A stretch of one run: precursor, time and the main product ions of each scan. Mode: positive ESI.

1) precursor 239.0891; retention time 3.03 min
# Ion m/z,height
95.0506,6
111.0458,6
123.0818,10
169.0472,8
181.0871,11
197.0818,6
203.1129,9
220.1118,9
223.1312,6
239.0888,100

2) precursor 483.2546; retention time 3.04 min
# Ion m/z,height
117.0901,8
181.0509,46
182.0513,10
199.0562,10
231.0683,9
239.0875,15
265.1411,24
267.1580,100
268.1603,15
325.0945,9

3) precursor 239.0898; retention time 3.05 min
# Ion m/z,height
123.0805,22
131.0892,17
153.0921,23
181.0870,30
191.0583,17
193.0557,17
204.0979,18
220.1012,18
221.1202,23
239.0882,100

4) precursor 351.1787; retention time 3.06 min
# Ion m/z,height
139.0571,15
161.1376,20
167.0660,21
168.0722,15
177.1423,14
205.1045,17
209.0868,21
255.0732,15
349.1624,17
351.1772,100

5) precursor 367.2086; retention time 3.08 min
# Ion m/z,height
123.0408,14
171.1454,11
218.1295,46
236.1407,70
237.1455,20
245.0889,11
292.0767,11
349.1911,13
365.1945,19
367.2093,100

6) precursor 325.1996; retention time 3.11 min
# Ion m/z,height
97.1011,74
163.0744,80
181.0490,59
207.1409,65
211.0790,66
215.1058,61
273.0875,68
300.2015,59
309.2055,71
323.1483,100

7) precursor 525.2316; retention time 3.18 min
# Ion m/z,height
131.0527,19
133.0674,30
137.0603,100
138.0656,17
163.0769,27
181.0477,29
267.1566,66
295.1371,19
327.1606,36
343.1025,19

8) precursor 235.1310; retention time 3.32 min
# Ion m/z,height
103.0420,27
128.0501,23
130.0873,25
153.0503,20
159.0714,24
214.1040,23
217.0902,24
219.1071,21
229.0459,21
235.1312,100

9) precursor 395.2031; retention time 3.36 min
# Ion m/z,height
163.0723,19
165.0889,19
167.0710,19
213.1246,13
262.1524,24
311.0793,15
335.1848,16
359.2198,18
393.1898,15
395.2040,100

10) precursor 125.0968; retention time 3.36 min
# Ion m/z,height
81.0682,25
84.9568,17
97.0671,41
125.0950,100

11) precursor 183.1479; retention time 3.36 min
# Ion m/z,height
97.9686,87
105.0352,49
137.0985,49
141.9615,55
156.1383,99
160.0844,47
162.0928,45
165.0926,78
180.0780,100
183.1472,58

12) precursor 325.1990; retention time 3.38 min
# Ion m/z,height
181.0494,18
211.0780,21
289.1793,16
291.1927,27
308.1840,16
309.1074,32
309.2144,19
323.1329,15
323.1808,17
325.1984,100

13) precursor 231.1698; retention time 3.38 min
# Ion m/z,height
87.0474,21
93.0723,20
111.0456,18
147.1200,26
167.1044,24
172.0946,62
189.1312,18
214.0892,25
215.0385,22
231.1690,100

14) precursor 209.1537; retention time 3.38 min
# Ion m/z,height
99.0415,44
106.0420,45
121.0629,52
121.1046,49
151.1127,52
163.1150,65
173.1327,45
177.0559,47
191.1084,43
209.1556,100

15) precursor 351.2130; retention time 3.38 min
# Ion m/z,height
113.0975,16
165.0978,24
171.1103,15
205.1214,20
254.1212,15
293.1421,15
335.1845,15
349.1604,19
349.1985,18
351.2113,100

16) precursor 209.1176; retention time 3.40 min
# Ion m/z,height
119.0944,52
149.0603,54
149.0940,100
151.0771,78
153.0895,98
163.1069,61
173.1407,58
191.1071,92
191.1490,83
209.1189,99

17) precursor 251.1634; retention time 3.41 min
# Ion m/z,height
135.0799,22
169.0917,21
175.1081,25
197.1514,20
205.1614,20
206.0935,20
215.1273,26
232.1007,35
232.1613,20
251.1621,100

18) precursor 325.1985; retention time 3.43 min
# Ion m/z,height
83.0510,15
96.0903,14
133.1021,17
165.0985,15
209.1501,17
241.0813,14
291.1045,14
307.1496,15
323.1825,30
325.1989,100

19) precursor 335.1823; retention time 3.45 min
# Ion m/z,height
178.0988,14
204.0298,14
209.0984,13
225.1066,17
243.1570,13
284.1657,15
320.1971,19
333.1779,22
333.6742,13
335.1797,100

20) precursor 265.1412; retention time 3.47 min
# Ion m/z,height
81.0700,32
105.0760,20
166.0576,28
173.0609,26
189.1231,30
190.0603,24
233.1146,27
249.1451,33
256.1304,20
265.1379,100

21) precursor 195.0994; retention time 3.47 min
# Ion m/z,height
97.0691,26
116.0597,25
141.0520,22
150.0595,22
157.0628,21
157.1002,23
172.1193,21
177.0972,23
183.0702,22
195.0992,100

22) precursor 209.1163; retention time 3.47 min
# Ion m/z,height
99.0455,40
105.0719,30
109.0638,42
119.0851,26
133.1043,27
143.9973,27
147.1153,29
181.1360,27
191.1065,51
209.1156,100

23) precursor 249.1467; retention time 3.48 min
# Ion m/z,height
91.0524,22
123.1157,20
125.0733,23
139.1086,18
164.0832,20
169.0632,19
178.0748,20
231.1349,21
247.0784,20
249.1442,100

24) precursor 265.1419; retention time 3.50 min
# Ion m/z,height
109.1059,26
159.0874,27
167.1036,29
173.0577,25
205.0837,59
207.1360,50
209.1154,52
217.0840,26
249.1450,49
265.1406,100

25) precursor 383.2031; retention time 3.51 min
# Ion m/z,height
176.1566,36
182.0575,31
193.1523,34
198.9727,31
221.1490,38
246.1511,33
365.2007,44
381.1847,47
381.2221,100
383.2016,95

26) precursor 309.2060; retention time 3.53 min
# Ion m/z,height
135.0818,95
167.1045,82
169.1227,74
173.1354,99
217.1582,73
225.1171,63
275.1611,60
291.1517,70
293.1871,81
309.2027,100

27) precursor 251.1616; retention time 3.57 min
# Ion m/z,height
107.0887,8
124.1213,8
130.0532,10
172.0724,9
192.0872,10
221.0948,8
223.0827,10
229.0487,9
245.0980,9
251.1602,100

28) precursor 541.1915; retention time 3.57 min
# Ion m/z,height
137.0985,53
161.0965,44
181.0515,61
189.0925,48
207.1030,100
225.1114,50
226.1138,51
227.1242,43
539.2432,94
539.3160,62

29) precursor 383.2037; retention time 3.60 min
# Ion m/z,height
83.0528,16
208.0981,15
274.0641,16
280.1398,23
288.1960,15
301.1184,33
363.1819,16
381.1830,39
381.2240,100
383.2072,61

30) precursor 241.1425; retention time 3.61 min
# Ion m/z,height
87.0438,37
121.1068,31
154.1228,28
155.0279,31
165.1289,27
194.1596,28
207.1357,31
212.0780,26
222.1472,28
241.1407,100

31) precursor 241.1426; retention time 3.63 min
# Ion m/z,height
85.0669,25
123.0849,44
139.0837,26
139.1533,32
141.1278,31
172.0987,30
208.0878,25
222.1477,38
223.1319,45
241.1409,100

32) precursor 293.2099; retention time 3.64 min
# Ion m/z,height
99.0436,67
109.0666,59
110.0599,58
123.0836,85
193.1194,61
211.1342,64
247.0693,59
275.2057,100
277.1503,62
293.2080,57

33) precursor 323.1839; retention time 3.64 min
# Ion m/z,height
113.0618,48
121.1009,47
124.1149,38
125.0943,47
187.1138,41
210.1605,41
248.1579,39
256.0839,39
321.1671,65
323.1836,100

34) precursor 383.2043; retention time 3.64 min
# Ion m/z,height
123.0445,22
181.0869,29
225.1271,26
251.1209,21
267.1186,21
301.1720,21
365.2072,22
381.1883,47
381.2232,54
383.2016,100

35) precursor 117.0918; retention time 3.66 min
# Ion m/z,height
75.0453,11
88.0239,11
89.0640,15
99.0475,10
108.9503,9
117.0928,100

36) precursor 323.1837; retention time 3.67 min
# Ion m/z,height
123.0838,60
125.0595,47
127.1173,47
139.1133,44
163.0917,38
167.0403,38
197.1179,38
210.1258,42
307.1903,50
323.1819,100

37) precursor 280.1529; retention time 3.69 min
# Ion m/z,height
107.0476,33
133.0677,39
196.1340,25
225.1155,26
261.1768,28
262.1421,71
263.1950,24
265.1057,31
270.1075,24
280.1492,100

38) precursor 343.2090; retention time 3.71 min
# Ion m/z,height
133.0700,54
133.1023,57
143.1060,60
153.0885,62
155.1080,87
181.0501,100
305.1356,65
307.1693,60
309.1750,75
341.2628,96

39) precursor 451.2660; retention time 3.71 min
# Ion m/z,height
99.0515,10
127.0742,12
200.1439,9
211.1290,13
253.1401,9
335.1456,10
393.2230,10
449.2087,9
449.2494,41
451.2650,100

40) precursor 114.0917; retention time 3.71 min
# Ion m/z,height
96.0825,9
114.0927,100

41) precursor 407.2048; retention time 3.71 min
# Ion m/z,height
167.1071,17
181.0491,20
195.1024,17
201.1323,14
204.1348,16
293.1309,19
349.0818,16
388.2230,18
405.1872,40
407.2038,100

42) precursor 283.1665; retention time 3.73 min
# Ion m/z,height
83.0510,15
95.0486,18
107.0504,100
109.1060,23
121.0307,33
128.0681,18
155.1107,21
189.1267,35
267.1703,16
283.1669,48

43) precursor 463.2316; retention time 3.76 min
# Ion m/z,height
107.0503,100
249.1074,65
283.1662,69
307.1652,78
349.1767,82
350.1824,82
373.1714,76
374.1956,73
447.2361,68
461.2201,84

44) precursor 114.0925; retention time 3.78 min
# Ion m/z,height
89.8801,9
95.0835,7
97.0672,13
114.0931,100

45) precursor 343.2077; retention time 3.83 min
# Ion m/z,height
99.0434,60
123.1157,55
125.0947,60
173.0936,46
181.0496,73
231.1386,74
236.0974,45
291.1963,66
307.1721,60
343.2097,100

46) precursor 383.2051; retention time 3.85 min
# Ion m/z,height
100.0512,24
123.0392,41
284.2073,26
304.1064,27
349.2006,27
351.2133,33
367.2162,44
367.2806,42
381.1880,37
383.2035,100

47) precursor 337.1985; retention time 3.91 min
# Ion m/z,height
93.0724,11
143.0986,12
151.1003,9
173.0989,13
231.1387,13
277.1169,9
325.1374,9
335.1364,10
335.1843,21
337.1979,100

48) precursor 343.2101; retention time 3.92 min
# Ion m/z,height
109.0631,57
135.0806,54
153.0908,84
193.0964,51
271.1233,64
284.1604,52
291.1938,100
327.1839,65
341.1937,51
343.2072,60

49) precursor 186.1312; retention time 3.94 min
# Ion m/z,height
97.1024,26
99.0676,25
124.9756,31
133.1017,28
145.1034,48
147.0671,34
155.1058,25
163.1149,100
172.0907,24
181.1242,40

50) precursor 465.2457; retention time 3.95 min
# Ion m/z,height
107.0493,23
155.0860,30
183.0676,22
223.1340,21
251.1278,23
283.1500,22
409.2136,21
463.2291,54
463.2679,28
465.2455,100

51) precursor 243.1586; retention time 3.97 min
# Ion m/z,height
99.0449,100
175.0897,66
181.1227,62
191.1458,68
207.1394,75
208.1084,62
209.1184,62
209.1568,62
212.0841,62
233.1012,63

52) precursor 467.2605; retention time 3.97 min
# Ion m/z,height
102.0756,30
115.0596,33
141.0946,30
149.0992,36
153.0871,29
225.1109,32
280.1698,42
447.2448,26
465.2449,82
467.2607,100

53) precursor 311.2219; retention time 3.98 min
# Ion m/z,height
127.1127,31
147.1170,22
155.1060,30
177.1245,22
193.1586,36
211.1686,84
275.2006,30
293.2105,100
295.1866,25
311.2254,52

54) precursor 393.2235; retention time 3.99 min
# Ion m/z,height
109.1060,12
170.0781,12
175.0834,14
188.1185,13
195.1190,12
253.0768,12
375.2195,13
377.3211,14
391.2081,57
393.2216,100

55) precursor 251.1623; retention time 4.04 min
# Ion m/z,height
134.1017,21
135.1155,16
175.0215,17
185.0880,17
203.0202,22
223.1008,21
232.1403,16
233.1514,36
235.1746,23
251.1621,100

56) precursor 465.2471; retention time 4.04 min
# Ion m/z,height
143.1047,23
214.1070,22
281.1350,35
446.2583,25
448.2300,25
449.2578,25
463.1953,26
463.2300,30
463.2711,35
465.2481,100

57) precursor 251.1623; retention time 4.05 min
# Ion m/z,height
109.1040,9
127.0735,8
142.9830,10
167.0558,8
175.1126,12
177.1715,10
192.0765,8
193.1193,13
223.1869,8
251.1610,100

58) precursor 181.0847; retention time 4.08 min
# Ion m/z,height
95.0874,42
120.0361,42
134.0327,39
135.1238,40
139.0642,45
147.0792,38
163.0334,46
163.1197,51
164.1089,51
181.0818,100

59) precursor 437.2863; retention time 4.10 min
# Ion m/z,height
209.1166,15
212.1335,11
222.1516,11
267.1607,11
417.2604,13
419.2716,18
435.1994,24
435.2369,55
435.2670,59
437.2839,100

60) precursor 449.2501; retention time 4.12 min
# Ion m/z,height
251.1249,13
251.1623,20
263.1295,12
289.1724,14
311.1533,13
317.1823,12
348.1799,12
351.1854,13
447.2395,27
449.2484,100

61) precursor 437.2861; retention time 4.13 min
# Ion m/z,height
124.0506,11
133.0999,12
225.0202,11
267.1608,11
333.2095,13
417.2612,12
419.2680,13
435.2343,100
435.2735,29
437.2850,90

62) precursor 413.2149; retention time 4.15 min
# Ion m/z,height
126.1085,14
133.0971,18
159.1193,23
165.1266,19
175.1080,19
207.1366,17
379.2504,15
393.2608,15
395.2834,16
413.2137,100

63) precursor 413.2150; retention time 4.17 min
# Ion m/z,height
93.0686,24
107.0862,24
125.0970,30
151.1110,22
183.0989,22
227.1304,40
379.2502,25
395.2692,30
411.1547,24
413.2145,100

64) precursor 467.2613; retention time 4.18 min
# Ion m/z,height
155.1088,30
163.0765,23
205.1187,23
251.1248,52
251.1662,26
265.1439,34
293.1411,31
449.2487,32
465.2473,49
467.2625,100

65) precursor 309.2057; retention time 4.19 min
# Ion m/z,height
125.0971,73
127.1115,68
138.0439,52
153.1388,51
185.1284,69
221.0536,48
273.1782,69
291.1951,100
293.1797,71
307.1877,88

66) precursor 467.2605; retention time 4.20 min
# Ion m/z,height
109.0639,17
225.1143,25
251.1198,33
265.1445,21
291.1546,24
351.1798,20
421.2150,17
465.2444,66
465.2840,31
467.2606,100

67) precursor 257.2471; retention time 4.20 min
# Ion m/z,height
95.0874,26
97.1044,28
111.0793,29
155.0588,25
171.0466,26
182.0952,24
193.1580,31
199.1383,24
221.1541,26
257.2483,100

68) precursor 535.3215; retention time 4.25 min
# Ion m/z,height
155.1082,19
179.0727,16
267.1573,27
325.1552,20
389.1870,17
477.2798,21
515.2861,19
533.2156,18
533.2896,29
535.3188,100

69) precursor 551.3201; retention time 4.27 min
# Ion m/z,height
291.1192,14
293.1741,15
309.1994,14
349.2044,15
351.2100,25
400.0349,15
435.2404,19
531.2839,25
549.3053,27
551.3155,100

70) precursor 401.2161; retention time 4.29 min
# Ion m/z,height
123.0804,100
125.0965,70
157.0849,71
171.1015,84
209.1667,67
213.1150,96
227.0539,66
263.0789,66
267.0924,71
399.2340,88

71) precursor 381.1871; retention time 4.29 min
# Ion m/z,height
123.0445,98
125.0961,80
133.1014,92
151.0768,73
164.0782,61
171.0995,64
202.1033,60
379.2103,98
379.2392,100
381.1902,97

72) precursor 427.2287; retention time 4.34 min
# Ion m/z,height
93.0743,11
123.0805,12
127.0775,16
137.1018,9
171.0439,9
211.0634,12
227.1273,13
239.1337,25
239.1733,10
427.2324,100

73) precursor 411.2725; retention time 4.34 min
# Ion m/z,height
125.0961,100
127.0760,94
235.2216,52
361.2387,51
375.2563,59
377.2262,78
393.2655,57
401.7427,53
409.2257,75
409.2600,75

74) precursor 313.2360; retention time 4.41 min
# Ion m/z,height
107.0867,60
109.1040,88
119.0880,59
155.1068,93
197.0524,59
259.1694,64
277.2165,57
294.2120,75
295.1901,63
295.2283,100

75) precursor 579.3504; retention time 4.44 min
# Ion m/z,height
379.2354,10
389.1940,13
399.2883,13
417.2183,11
437.2401,11
463.2703,13
497.2766,11
576.3318,11
577.3348,50
579.3454,100

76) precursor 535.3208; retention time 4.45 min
# Ion m/z,height
107.0847,11
267.1554,10
345.1620,11
374.3573,11
377.2282,11
435.1975,13
519.3302,10
532.3422,11
533.3062,50
535.3209,100

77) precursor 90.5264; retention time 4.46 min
# Ion m/z,height
83.0021,46
87.0048,54
88.0233,100
90.5240,31

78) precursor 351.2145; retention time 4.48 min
# Ion m/z,height
107.0858,27
147.0792,26
175.1493,29
203.0708,25
246.1202,26
256.1093,26
317.2176,26
333.2006,26
349.1993,69
351.2117,100

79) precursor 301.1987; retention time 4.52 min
# Ion m/z,height
93.0724,14
129.1322,18
130.0873,15
150.1400,17
229.0700,15
234.1497,16
249.1453,15
266.1447,15
273.1402,16
301.2008,100

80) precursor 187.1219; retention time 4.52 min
# Ion m/z,height
95.0874,45
142.0906,41
151.1184,34
155.0761,43
155.1108,38
157.0206,39
163.1147,64
169.1262,45
170.1223,46
187.1231,100

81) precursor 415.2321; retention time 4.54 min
# Ion m/z,height
97.1025,17
107.0871,13
125.0957,20
171.1030,18
189.1106,16
227.1276,18
361.2417,15
379.2487,12
397.2203,13
415.2325,100

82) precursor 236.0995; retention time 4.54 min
# Ion m/z,height
86.0968,37
95.0918,37
119.0494,37
125.0992,39
150.0524,40
171.0943,50
176.0830,49
189.1321,46
220.1472,46
236.0971,100

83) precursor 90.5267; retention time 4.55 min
# Ion m/z,height
79.0159,63
79.1238,12
79.2299,15
79.2777,8
88.0244,100

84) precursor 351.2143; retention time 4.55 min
# Ion m/z,height
184.0751,17
185.1367,17
195.1275,20
213.0437,21
237.1466,23
253.1434,23
317.8696,20
335.1867,22
349.1980,43
351.2161,100

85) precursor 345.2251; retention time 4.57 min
# Ion m/z,height
145.1041,8
172.0960,11
262.1447,13
264.1151,9
291.1954,8
313.1448,8
317.2212,8
337.1986,8
338.1740,9
345.2240,100

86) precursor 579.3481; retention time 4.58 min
# Ion m/z,height
146.0828,16
267.1575,15
337.1962,16
377.1823,19
405.2330,14
425.2231,14
437.2427,17
561.3409,23
577.3328,58
579.3479,100

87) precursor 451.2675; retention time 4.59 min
# Ion m/z,height
171.1041,20
172.1038,13
227.1299,31
245.1378,33
393.2557,16
397.2196,23
415.2316,36
416.2383,20
449.2475,61
451.2655,100

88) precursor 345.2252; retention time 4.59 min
# Ion m/z,height
111.0436,10
127.0712,10
137.1344,11
174.1494,11
228.1862,10
251.2053,11
308.1994,11
315.0543,10
343.2157,11
345.2223,100

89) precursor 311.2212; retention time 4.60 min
# Ion m/z,height
125.0979,73
127.1150,98
139.1136,82
149.1283,66
151.0728,69
161.0998,71
191.1078,66
275.2028,98
294.2169,77
309.2085,100

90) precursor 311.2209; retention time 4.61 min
# Ion m/z,height
85.0668,35
107.0876,41
117.0932,36
139.1109,46
168.1108,32
273.1838,37
275.0523,35
293.1682,35
293.2111,76
311.2180,100

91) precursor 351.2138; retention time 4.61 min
# Ion m/z,height
107.0476,19
107.0743,18
133.1089,19
216.0778,18
287.2450,20
299.2004,20
333.1711,20
333.2050,32
349.1960,45
351.2124,100

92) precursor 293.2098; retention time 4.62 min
# Ion m/z,height
83.0510,61
107.0928,56
111.0813,55
127.1160,53
135.1160,63
207.1280,70
223.1362,81
253.0862,59
276.2061,89
293.2061,100

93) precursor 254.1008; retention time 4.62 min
# Ion m/z,height
95.0874,34
111.0834,39
123.0826,36
153.0502,34
172.0956,74
176.0775,61
181.1093,37
191.1352,34
237.1494,39
254.1024,100

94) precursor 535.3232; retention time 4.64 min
# Ion m/z,height
209.1524,8
265.1366,10
335.1841,14
363.1755,8
379.2037,10
419.2438,10
498.2874,9
519.3290,9
533.3054,48
535.3175,100

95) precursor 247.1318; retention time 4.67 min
# Ion m/z,height
123.0847,23
137.0575,21
172.0948,19
172.1153,23
186.1176,26
211.1385,18
214.1154,19
223.0945,23
231.1414,18
247.1299,100

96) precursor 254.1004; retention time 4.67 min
# Ion m/z,height
95.0873,43
111.1232,38
139.0731,38
165.0650,43
172.0990,100
173.0987,59
177.1646,40
195.1393,78
233.1284,41
254.0991,98

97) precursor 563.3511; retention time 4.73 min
# Ion m/z,height
251.1303,27
277.1457,26
295.1458,22
323.1446,22
437.2774,18
447.2685,18
499.0158,17
503.3054,17
561.3333,22
563.3535,100

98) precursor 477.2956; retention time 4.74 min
# Ion m/z,height
165.0907,22
175.1134,20
213.1252,23
251.1701,24
255.0985,23
431.2291,23
443.3197,18
459.2760,23
475.2675,45
477.2993,100

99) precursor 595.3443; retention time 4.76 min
# Ion m/z,height
227.1290,36
379.2064,41
393.1959,41
419.2181,38
545.3692,37
592.3191,40
592.3571,44
593.3320,86
593.3704,100
595.3504,98

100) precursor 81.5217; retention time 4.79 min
# Ion m/z,height
79.0196,100
79.1095,27

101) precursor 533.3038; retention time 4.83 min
# Ion m/z,height
143.1082,20
179.1092,17
333.1711,15
373.2284,15
419.2021,15
497.2782,18
515.2813,17
517.3212,15
531.2902,26
533.3079,100

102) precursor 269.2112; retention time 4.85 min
# Ion m/z,height
109.1040,31
185.0852,30
233.1834,35
235.0998,38
235.1994,31
250.1537,50
251.2022,100
252.1069,32
253.1799,57
269.2145,65

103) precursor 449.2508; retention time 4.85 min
# Ion m/z,height
219.0789,27
246.1483,24
269.2216,23
281.1292,23
335.2266,31
429.2362,34
431.2446,26
447.2378,27
447.2701,64
449.2509,100

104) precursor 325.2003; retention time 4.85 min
# Ion m/z,height
87.0456,60
96.0915,57
154.1220,78
193.1331,63
204.1093,57
205.1262,71
207.0366,59
279.1892,100
307.1868,69
325.1956,67

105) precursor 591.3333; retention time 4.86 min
# Ion m/z,height
97.0664,55
97.1044,72
309.1733,82
341.2152,72
401.2205,59
501.3059,56
533.3073,66
555.3077,100
589.2971,58
589.3372,63

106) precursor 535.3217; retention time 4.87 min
# Ion m/z,height
171.1057,32
184.0737,27
277.1441,19
387.2400,23
417.2274,25
419.2429,27
477.2794,21
533.2708,38
533.3101,70
535.3211,100

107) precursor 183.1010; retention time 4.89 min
# Ion m/z,height
105.0332,31
109.0312,23
113.0595,18
155.1088,17
156.1436,39
159.9748,36
162.1004,25
165.0920,53
179.0018,24
183.1033,100

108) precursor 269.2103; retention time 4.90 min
# Ion m/z,height
81.0700,82
95.0871,47
141.1316,46
149.1283,62
163.1475,45
223.0798,52
251.2024,83
252.2018,58
253.1794,54
269.2135,100

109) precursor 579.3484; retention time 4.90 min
# Ion m/z,height
125.0942,20
335.1717,21
337.1974,25
363.2149,21
379.2090,21
437.2496,23
463.2607,24
576.3256,23
577.3321,100
579.3458,91

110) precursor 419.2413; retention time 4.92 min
# Ion m/z,height
155.1098,20
175.1528,16
184.0695,16
227.1283,59
351.1945,17
399.2385,31
400.1781,16
417.2225,26
417.2865,33
419.2423,100

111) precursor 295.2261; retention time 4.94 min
# Ion m/z,height
83.0854,57
95.0880,85
151.1151,54
177.1651,100
202.1118,93
259.2032,75
276.1977,68
277.2181,94
278.2112,73
295.2279,58

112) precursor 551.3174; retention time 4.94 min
# Ion m/z,height
125.0973,33
141.0923,16
251.1217,25
335.1842,26
363.2138,18
432.1214,18
548.3603,35
549.3038,100
549.3590,32
551.3192,94

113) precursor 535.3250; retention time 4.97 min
# Ion m/z,height
184.0725,28
309.1611,13
335.1798,14
419.2369,18
435.2749,10
461.2534,10
489.2862,10
518.3269,24
533.3065,55
535.3227,100

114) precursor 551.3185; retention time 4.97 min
# Ion m/z,height
191.1023,27
266.9398,23
333.1609,22
377.2015,26
531.2896,23
548.2898,34
548.3625,38
549.3007,100
549.3460,50
551.3188,77

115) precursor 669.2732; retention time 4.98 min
# Ion m/z,height
169.1012,30
191.1463,14
293.1850,11
347.1827,12
369.1685,11
397.2766,11
550.2294,13
609.2501,32
667.3442,29
669.2742,100

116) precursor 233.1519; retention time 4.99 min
# Ion m/z,height
123.0761,24
135.0311,26
171.1442,26
172.0971,23
173.0963,32
174.1100,25
193.1193,29
202.0949,32
218.1078,22
233.1510,100

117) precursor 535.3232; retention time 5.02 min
# Ion m/z,height
184.0725,35
291.1566,29
391.2016,29
393.2243,50
419.2336,26
517.3257,31
519.3235,30
533.3066,100
533.3761,30
535.3264,98

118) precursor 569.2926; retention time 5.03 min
# Ion m/z,height
133.1089,23
181.0570,22
194.1510,22
282.1565,40
370.2032,22
381.1874,45
531.3285,23
566.3771,36
567.3187,70
569.2967,100

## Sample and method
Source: Homo sapiens
Acquired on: maXis
Preparation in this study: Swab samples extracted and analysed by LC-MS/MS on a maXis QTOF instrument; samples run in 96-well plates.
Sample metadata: material: skin of right hand
Data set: Amazon skin and environmental samples
